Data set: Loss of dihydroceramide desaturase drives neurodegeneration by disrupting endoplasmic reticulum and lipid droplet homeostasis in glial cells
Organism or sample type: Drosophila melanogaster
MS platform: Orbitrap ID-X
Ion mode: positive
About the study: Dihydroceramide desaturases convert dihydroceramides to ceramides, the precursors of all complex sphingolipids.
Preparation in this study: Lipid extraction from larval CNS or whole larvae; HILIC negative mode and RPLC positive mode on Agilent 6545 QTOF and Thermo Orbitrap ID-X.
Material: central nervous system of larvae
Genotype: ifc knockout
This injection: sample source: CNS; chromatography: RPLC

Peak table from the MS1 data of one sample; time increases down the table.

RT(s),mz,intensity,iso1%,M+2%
1146,861.706,4.0e4,52,-
1147,473.265,3.9e4,-,-
1153,617.512,1.2e5,-,-
1153,702.489,4.4e4,43,-
1153,731.518,4.3e4,46,-
1153,1053.330,7.1e4,-,-
1154,612.556,1.1e5,45,-
1154,1055.330,5.9e4,-,-
1155,1012.304,1.6e5,94,79
1155,1039.315,1.8e5,80,74
1155,1056.329,4.5e4,58,-
1156,618.513,2.2e5,35,-
1156,576.466,2.1e5,-,-
1156,718.538,2.0e5,38,-
1156,758.569,1.9e5,43,-
1156,732.553,1.7e5,42,-
1156,632.528,1.5e5,26,-
1156,744.554,1.3e5,-,-
1156,730.538,1.0e5,-,-
1156,786.601,9.4e4,44,-
1156,716.522,9.1e4,-,-
1156,553.390,7.7e4,-,-
1156,1054.331,7.5e4,-,-
1156,756.554,4.7e4,-,-
1156,690.507,4.5e4,-,-
1159,596.598,2.3e5,42,-
1159,639.575,8.2e4,-,-
1159,728.505,4.2e4,63,-
1160,638.572,1.7e5,-,-
1160,643.527,1.2e5,48,13
1160,684.231,5.5e4,-,-
1161,685.231,6.4e4,-,-
1161,711.214,7.8e4,57,38
1161,686.166,4.3e4,-,-
1162,740.265,1.4e5,67,43
1162,754.281,4.5e4,76,47
1162,288.922,6.0e4,-,-
1162,669.179,4.1e4,-,-
1166,548.504,8.4e4,37,-
1169,625.237,4.3e4,-,-
1171,624.236,8.3e4,-,-
1173,305.912,4.3e4,-,-
1177,949.301,2.0e5,78,61
1177,963.317,5.2e4,95,76
1177,922.290,2.0e5,89,68
1178,758.606,7.9e4,65,-
1179,1261.371,2.1e5,121,-
1183,618.513,5.4e4,43,-
1185,1059.646,6.0e4,-,-
1186,804.585,1.7e5,46,15
1186,1060.650,4.9e4,39,-
1186,640.662,4.8e4,-,-
1186,847.726,4.8e4,45,-
1186,861.742,4.5e4,53,-
1186,615.580,1.1e5,41,-
1187,651.651,8.0e4,46,-
1187,889.563,6.4e4,50,-
1187,637.635,4.7e4,-,-
1188,596.598,1.7e5,38,9
1193,531.408,1.1e5,26,-
1193,618.512,6.3e4,30,-
1194,1127.348,6.2e4,94,109
1194,1113.333,1.3e5,100,92
1194,1086.322,1.2e5,106,98
1198,744.671,6.5e4,51,-
1198,716.640,8.7e4,49,11
1198,721.595,7.0e4,44,16
1203,614.572,7.2e4,-,-
1203,579.535,4.4e4,32,-
1203,619.527,1.4e5,41,7
1203,628.374,5.0e4,-,-
1206,531.408,7.0e4,-,-
1209,208.181,4.9e4,-,-
1209,570.443,9.8e4,40,-
1211,1335.389,1.7e5,131,-
1214,618.513,4.7e4,-,-
1215,996.309,1.5e5,98,87
1216,1023.320,1.7e5,83,79
1216,1037.335,5.6e4,93,105
1217,786.253,2.4e5,56,42
1217,799.248,7.4e4,79,50
1218,814.284,6.3e4,74,55
1221,698.255,1.8e5,63,43
1221,253.239,9.0e4,-,-
1226,425.215,4.6e4,-,-
1226,968.885,5.2e4,63,-
1227,217.105,4.7e4,-,-
1227,940.854,4.3e4,67,-
1227,1160.341,8.3e4,104,-
1227,1202.368,5.0e4,92,68
1227,1201.368,4.0e4,-,-
1228,624.629,2.8e5,44,9
1228,1187.352,9.5e4,106,106
1237,1410.408,1.9e5,96,84
1238,1409.408,1.3e5,-,-
1240,1386.942,1.2e5,94,43
1241,744.592,5.1e4,-,-
1241,1391.897,4.9e4,83,-
1245,1414.966,5.3e4,-,-
1247,1412.958,1.2e5,90,-
1248,1070.327,1.3e5,-,-
1248,1097.338,1.1e5,93,80
1248,1113.353,5.2e4,63,-
1248,1111.354,4.6e4,-,-
1248,1417.913,4.0e4,-,-
1249,1071.328,1.4e5,79,52
1249,1112.354,6.3e4,-,-
1250,737.546,7.4e4,-,-
1250,531.408,5.4e4,-,-
1250,618.513,4.6e4,-,-
1250,707.491,9.2e4,-,-
1250,572.395,6.4e4,-,-
1250,753.568,5.8e4,-,-
1250,832.462,4.8e4,52,-
1250,543.842,4.0e4,-,-
1250,680.480,2.1e5,45,-
1250,750.407,1.0e5,48,-
1250,648.488,7.2e4,-,-
1250,487.393,4.1e4,-,-
1251,1355.831,1.0e5,104,81
1251,710.518,6.9e4,-,-
1251,778.590,6.7e4,70,-
1251,752.565,2.8e5,-,-
1251,642.603,1.9e5,41,8
1251,1438.974,9.3e4,75,56
1251,648.429,8.5e4,-,-
1251,341.305,5.5e4,20,-
1251,607.566,5.2e4,-,-
1251,732.536,4.8e4,47,-
1252,752.406,5.0e4,-,-
1252,625.644,4.7e4,-,-
1252,686.439,3.9e4,-,-
1253,664.457,1.4e5,-,-
1253,1196.824,4.1e4,81,44
1256,1261.370,5.3e4,-,-
1257,1234.360,6.0e4,100,-
1257,1262.373,4.9e4,113,78
1258,1345.916,7.5e4,89,40
1258,1392.978,5.6e4,-,-
1258,1389.879,1.4e5,79,37
1258,1411.861,7.3e4,83,38
1258,1405.848,3.9e4,67,-
1259,1383.865,4.4e4,78,42
1261,1483.426,1.0e5,120,-
1261,1442.400,2.5e5,134,-
1261,1469.410,2.1e5,142,-
1262,814.671,2.6e5,-,-
1262,873.267,5.1e4,79,-
1262,816.677,4.6e4,-,-
1262,859.251,1.9e5,74,60
1263,815.674,1.6e5,-,-
1263,772.274,1.1e5,65,47
1263,860.272,4.0e4,88,73
1263,1393.913,2.1e5,84,45
1263,1417.989,1.0e5,40,-
1263,1437.877,5.9e4,90,38
1264,1415.895,1.1e5,85,37
1264,802.695,4.0e4,-,-
1265,760.648,9.5e4,47,-
1265,1371.931,5.8e4,104,-
1266,732.617,7.4e4,47,-
1268,721.577,7.2e4,53,-
1268,473.265,4.9e4,-,-
1269,744.653,2.5e5,48,11
1269,1416.984,1.8e5,-,-
1269,757.649,5.3e4,48,-
1269,743.633,4.5e4,38,-
1269,800.716,2.8e5,51,15
1269,1441.910,6.6e4,82,45
1269,1444.006,5.2e4,-,-
1270,1419.929,1.2e5,84,41
1275,788.895,6.3e4,56,20
1275,1440.989,1.6e5,90,58
1275,1445.944,5.8e4,80,42
1276,1186.373,3.9e4,-,-
1277,1145.347,8.9e4,87,60
1277,1144.346,6.9e4,-,-
1277,1187.372,3.9e4,-,-
1278,1171.357,8.4e4,109,-
1285,732.699,1.5e5,-,-
1286,645.595,4.4e4,-,-
1289,1390.973,2.6e5,84,39
1289,1395.928,9.0e4,83,43
1289,1417.910,4.9e4,86,44
1289,1420.006,4.1e4,-,-
1289,690.653,3.9e4,54,-
1291,746.715,1.4e5,-,-
1292,747.718,7.7e4,-,-
1292,733.703,7.3e4,-,-
1294,1416.989,1.8e5,73,42
1294,1421.944,4.7e4,103,49
1297,846.292,6.6e4,69,47
1298,911.256,4.6e4,39,-
1299,947.285,9.8e4,83,68
1299,1444.008,6.3e4,54,-
1300,1443.005,5.8e4,-,-
1302,1245.375,3.9e4,109,-
1302,1220.365,5.5e4,61,44
1302,1218.365,4.2e4,103,-
1306,208.181,4.2e4,-,-
1309,740.676,5.9e4,-,-
1309,817.610,2.6e5,63,20
1309,853.682,2.3e5,65,23
1310,839.666,2.9e5,-,-
1310,795.629,1.5e5,57,21
1310,882.733,9.6e4,80,41
1310,712.645,8.0e4,58,-
1310,833.584,4.8e4,73,-
1311,815.665,4.8e4,-,-
1312,766.692,1.0e5,-,-
1313,738.661,1.3e5,52,-
1314,767.695,5.0e4,28,-
1317,764.676,1.3e5,58,-
1317,792.707,1.1e5,56,15
1317,1419.005,5.1e4,74,37
1318,769.632,4.2e4,48,-
1322,882.733,9.1e4,70,22
1326,819.726,6.7e4,-,-
1326,790.692,1.5e5,55,-
1327,920.311,5.1e4,92,87
1327,795.647,3.9e4,-,-
1328,818.723,1.1e5,-,-
1329,253.239,5.5e4,21,-
1329,845.742,4.7e4,34,-
1330,1021.304,1.4e5,96,85
1331,844.738,7.2e4,-,-
1331,816.708,1.0e5,54,-
1333,842.723,9.8e4,59,-
1333,870.754,7.0e4,65,22
1346,740.676,1.0e5,42,15
1346,768.706,6.1e4,56,18
1348,772.651,3.9e4,-,-
1348,850.786,4.2e4,-,-
1349,794.723,2.6e5,50,16
1349,771.647,8.3e4,-,-
1349,836.770,7.6e4,58,21
1351,862.786,1.2e5,57,19
1351,876.801,6.6e4,61,21
1351,994.330,4.4e4,93,83
1351,797.663,1.1e5,55,19
1351,217.105,3.9e4,-,-
1354,902.817,7.4e4,59,22
1354,823.678,1.1e5,67,20
1354,888.801,1.1e5,58,24
1356,1095.322,2.3e5,101,91
1356,1099.320,1.0e5,-,-
1357,1098.321,1.3e5,-,-
1358,844.739,2.5e5,-,-
1358,872.770,1.8e5,63,-
1358,914.817,5.1e4,81,34
1359,845.741,1.4e5,-,-
1359,849.694,5.5e4,-,-
1364,898.786,1.3e5,69,22
1364,950.796,4.5e4,-,-
1364,908.749,2.4e5,73,29
1364,870.754,1.6e5,62,-
1364,951.800,5.0e4,47,-
1365,907.729,7.9e4,-,-
1365,885.673,5.9e4,87,24
1365,921.744,7.7e4,54,26
1367,896.770,4.7e4,57,-
1370,728.659,6.9e4,43,-
1370,700.627,6.6e4,42,-
1371,1068.348,4.1e4,84,71
1376,1135.310,4.3e4,-,-
1376,768.707,5.4e4,-,-
1377,1161.322,7.9e4,42,-
1377,864.801,8.6e4,80,25
1378,799.679,9.6e4,50,18
1378,878.817,7.1e4,53,21
1379,825.694,1.9e5,54,18
1379,890.817,1.9e5,66,20
1381,904.832,1.2e5,66,26
1382,916.832,1.9e5,62,21
1382,851.710,1.8e5,59,20
1383,930.848,1.3e5,65,21
1385,900.801,2.3e5,72,-
1386,942.848,7.6e4,58,22
1386,877.725,7.2e4,54,-
1386,956.864,4.8e4,-,-
1387,902.809,5.7e4,-,-
1388,782.723,4.4e4,-,-
1389,926.817,9.6e4,-,-
1390,927.820,5.8e4,32,-
1390,898.785,1.2e5,59,-
1391,836.769,4.7e4,57,-
1392,808.739,5.2e4,-,-
1396,834.754,4.7e4,62,-
1396,205.075,4.0e4,-,-
1402,796.739,9.1e4,47,-
1402,825.773,4.1e4,32,-
1403,892.832,6.5e4,61,33
1403,822.754,2.6e5,64,25
1403,850.784,2.3e5,59,18
1403,827.710,6.6e4,56,-
1403,906.848,5.4e4,59,-
1404,853.725,1.4e5,54,17
1404,918.848,1.6e5,58,23
1404,531.408,8.4e4,-,-
1404,618.512,4.9e4,-,-
1405,932.864,1.0e5,65,-
1406,879.741,1.0e5,71,28
1406,1308.362,2.3e5,55,-
1406,944.864,1.1e5,75,22
1407,958.879,8.9e4,67,20
1407,1323.375,6.4e4,39,21
1408,900.801,1.6e5,57,-
1408,929.836,7.0e4,38,-
1410,928.832,1.0e5,-,-
1412,810.754,7.0e4,59,-
1413,838.785,6.1e4,51,-
1415,836.770,5.0e4,57,-
1415,864.801,4.5e4,56,-
1419,1391.397,2.6e5,124,-
1424,824.770,1.1e5,68,-
1424,852.800,1.1e5,65,21
1424,894.848,4.1e4,57,-
1425,850.785,1.5e5,-,-
1425,878.815,1.1e5,-,-
1425,947.882,4.0e4,37,-
1426,879.820,7.3e4,-,-
1426,881.757,4.7e4,74,-
1426,876.801,2.4e5,64,-
1426,904.832,2.1e5,66,20
1426,902.817,1.7e5,65,-
1426,851.788,8.5e4,-,-
1426,946.879,6.1e4,-,-
1426,960.895,4.5e4,-,-
1427,930.848,1.3e5,66,27
1429,1465.416,1.5e5,126,-
1443,880.832,7.2e4,60,21
1443,852.801,8.8e4,60,18
1444,878.816,4.9e4,63,-
1444,904.832,4.1e4,62,-
1448,225.209,4.2e4,-,-
1459,908.864,5.5e4,68,25
1461,880.832,7.1e4,65,22
1463,225.209,4.5e4,-,-
1466,225.209,4.3e4,-,-
1468,225.209,4.5e4,-,-
1474,225.209,4.7e4,-,-
1476,908.864,5.6e4,64,29
1476,936.895,4.0e4,66,32
1480,225.209,5.2e4,-,-
1481,225.209,4.5e4,-,-
1484,225.209,6.2e4,-,-
1486,225.209,5.8e4,-,-
1491,225.209,5.8e4,-,-
1507,890.890,4.1e4,58,-
